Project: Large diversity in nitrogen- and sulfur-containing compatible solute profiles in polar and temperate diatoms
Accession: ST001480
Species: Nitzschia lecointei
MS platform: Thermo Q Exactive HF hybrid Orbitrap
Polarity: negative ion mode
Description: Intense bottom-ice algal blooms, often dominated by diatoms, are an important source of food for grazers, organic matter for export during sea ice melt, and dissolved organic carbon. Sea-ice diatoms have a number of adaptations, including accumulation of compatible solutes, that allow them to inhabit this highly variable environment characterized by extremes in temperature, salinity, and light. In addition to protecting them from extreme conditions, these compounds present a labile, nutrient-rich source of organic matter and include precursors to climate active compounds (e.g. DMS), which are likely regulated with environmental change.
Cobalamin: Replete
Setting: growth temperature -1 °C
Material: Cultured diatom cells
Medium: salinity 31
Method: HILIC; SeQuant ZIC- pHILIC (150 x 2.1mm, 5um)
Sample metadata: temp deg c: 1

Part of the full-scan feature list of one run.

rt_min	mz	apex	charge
0.95	68.013	2.3e5	-
0.95	277.145	8.8e4	-
0.98	60.947	3.5e5	-
0.98	61.036	2.6e5	-
0.99	227.473	1.8e5	-
1.01	61.017	4.6e5	-
1.01	60.957	2.4e5	-
1.02	61.115	4.2e5	-
1.02	157.051	1.0e5	-
1.07	60.979	2.6e5	-
1.08	215.074	5.0e5	-
1.08	158.007	4.6e5	-
1.08	239.140	1.4e5	-
1.10	157.015	5.7e5	-
1.10	213.074	3.8e5	-
1.10	101.023	9.6e4	-
1.12	146.965	3.6e5	-
1.13	109.941	1.3e5	-
1.13	206.163	8.2e4	-
1.15	65.013	6.3e5	-
1.15	61.010	1.3e5	-
1.16	138.910	1.3e5	-
1.18	121.051	6.7e5	-
1.18	145.051	6.6e5	-
1.18	131.035	6.3e5	-
1.18	130.040	6.3e5	-
1.18	205.159	6.1e5	-
1.18	118.040	6.0e5	-
1.18	105.045	5.9e5	-
1.18	133.051	5.1e5	-
1.18	61.115	4.9e5	-
1.18	171.067	4.9e5	-
1.18	157.051	4.8e5	-
1.18	186.078	4.7e5	-
1.18	134.035	3.7e5	-
1.18	148.051	3.6e5	-
1.18	159.067	3.6e5	-
1.18	147.067	3.6e5	-
1.18	144.056	3.4e5	-
1.18	123.055	3.1e5	-
1.18	163.062	3.0e5	-
1.18	162.067	3.0e5	-
1.18	146.071	2.5e5	-
1.18	175.062	2.3e5	-
1.18	122.035	2.0e5	-
1.18	227.467	1.9e5	-
1.18	189.078	1.9e5	-
1.18	177.078	1.7e5	-
1.18	96.056	1.7e5	-
1.18	108.056	1.7e5	-
1.18	185.082	1.3e5	-
1.18	135.067	1.3e5	-
1.18	169.098	1.2e5	-
1.19	136.891	1.1e5	-
1.21	136.051	3.1e5	-
1.21	168.050	9.2e4	-
1.22	283.637	1.3e5	-
1.22	283.630	8.8e4	-
1.24	92.024	5.1e5	-
1.24	82.029	4.1e5	-
1.24	68.013	3.8e5	-
1.24	111.055	2.8e5	-
1.24	110.035	2.7e5	-
1.24	124.051	2.3e5	-
1.24	114.019	2.1e5	-
1.25	61.115	4.0e5	-
1.25	61.027	2.9e5	-
1.27	60.973	1.7e5	-
1.30	61.017	3.2e5	-
1.30	146.024	1.2e5	-
1.32	297.153	9.9e4	-
1.32	201.906	8.5e4	-
1.33	60.978	1.3e5	-
1.38	120.056	4.9e5	-
1.38	121.051	4.5e5	-
1.38	130.040	4.1e5	-
1.38	61.115	3.6e5	-
1.38	118.040	3.3e5	-
1.38	131.035	3.1e5	-
1.38	148.051	2.1e5	-
1.38	198.078	1.7e5	-
1.39	60.967	5.6e5	-
1.41	186.078	1.8e5	-
1.44	168.049	1.0e5	-
1.45	109.941	1.5e5	-
1.45	188.939	8.1e4	-
1.49	167.057	1.2e5	-
1.49	293.177	1.2e5	-
1.52	87.008	8.0e4	-
1.53	100.984	1.4e5	-
1.55	227.458	2.1e5	-
1.56	227.462	1.8e5	-
1.56	164.035	1.7e5	-
1.56	60.974	1.5e5	-
1.59	120.056	5.5e5	-
1.59	68.013	5.3e5	-
1.59	81.045	5.2e5	-
1.59	82.029	5.0e5	-
1.59	123.055	4.0e5	-
1.59	95.024	2.7e5	-
1.59	122.035	2.2e5	-
1.59	72.992	1.3e5	-
1.62	61.017	5.2e5	-
1.62	74.024	1.2e5	-
1.62	239.140	9.0e4	-
1.64	566.389	6.4e5	1
1.64	214.081	2.6e5	-
1.64	114.019	1.4e5	-
1.64	115.003	9.1e4	-
1.65	60.957	2.7e5	-
1.65	311.169	2.6e5	-
1.65	325.185	2.0e5	-
1.67	297.153	1.8e5	-
1.70	107.024	2.5e5	-
1.72	61.115	4.2e5	-
1.73	301.217	2.2e5	-
1.73	71.013	1.1e5	-
1.75	665.395	4.8e5	1
1.75	227.457	2.3e5	-
1.76	251.202	4.5e5	-
1.76	235.170	3.8e5	-
1.76	275.202	2.2e5	-
1.76	240.829	1.9e5	-
1.76	240.822	1.8e5	-
1.76	253.217	1.6e5	-
1.78	227.201	5.3e5	-
1.78	322.244	4.1e5	-
1.78	203.180	3.5e5	-
1.78	245.155	2.3e5	-
1.78	274.049	1.6e5	-
1.79	107.035	7.0e5	-
1.79	82.040	6.8e5	-
1.79	61.027	3.4e5	-
1.79	150.066	2.6e5	-
1.79	226.186	2.1e5	-
1.79	223.170	2.1e5	-
1.79	72.008	1.7e5	-
1.81	291.197	2.8e5	-
1.81	241.181	1.6e5	-
1.81	299.202	1.6e5	-
1.82	575.254	6.8e5	1
1.82	221.154	2.5e5	-
1.82	319.155	2.3e5	-
1.82	273.150	2.0e5	-
1.82	61.011	1.6e5	-
1.82	363.218	1.6e5	-
1.82	115.003	1.1e5	-
1.84	185.154	5.3e5	-
1.84	267.197	3.0e5	-
1.84	401.088	2.4e5	-
1.84	187.133	2.3e5	-
1.84	297.171	2.0e5	-
1.84	269.212	2.0e5	-
1.84	202.186	1.8e5	-
1.84	367.249	1.8e5	-
1.84	319.228	1.7e5	-
1.84	352.218	1.0e5	-
1.85	265.181	3.1e5	-
1.85	307.192	2.9e5	-
1.87	311.187	5.8e5	-
1.87	347.187	4.3e5	-
1.87	335.223	2.7e5	-
1.87	60.979	2.3e5	-
1.87	363.182	2.0e5	-
1.87	329.176	1.7e5	-
1.87	185.148	1.1e5	-
1.88	235.134	1.6e5	-
1.88	283.192	1.5e5	-
1.88	253.145	1.5e5	-
1.90	132.056	6.9e5	-
1.90	173.118	5.4e5	-
1.90	354.234	3.5e5	1
1.90	157.051	3.2e5	-
1.90	109.941	1.1e5	-
1.91	171.132	1.7e5	-
1.93	331.192	4.3e5	-
1.93	499.222	3.8e5	-
1.93	61.115	3.8e5	-
1.94	353.234	4.6e5	-
1.94	92.024	4.2e5	-
1.94	221.118	3.1e5	-
1.94	130.040	3.0e5	-
1.94	134.035	2.6e5	-
1.94	122.035	2.1e5	-
1.94	165.019	1.8e5	-
1.94	177.091	1.5e5	-
1.94	88.003	1.3e5	-
1.94	323.187	1.1e5	-
1.96	201.149	2.8e5	-
1.96	310.211	2.1e5	-
1.96	61.011	1.5e5	-
1.96	206.163	9.3e4	-
1.97	591.249	3.6e5	-
1.97	118.040	2.5e5	-
1.97	159.102	2.4e5	-
1.97	428.193	1.5e5	-
1.99	60.869	6.5e5	-
1.99	61.115	6.3e5	-
1.99	327.218	4.0e5	-
1.99	207.102	2.8e5	-
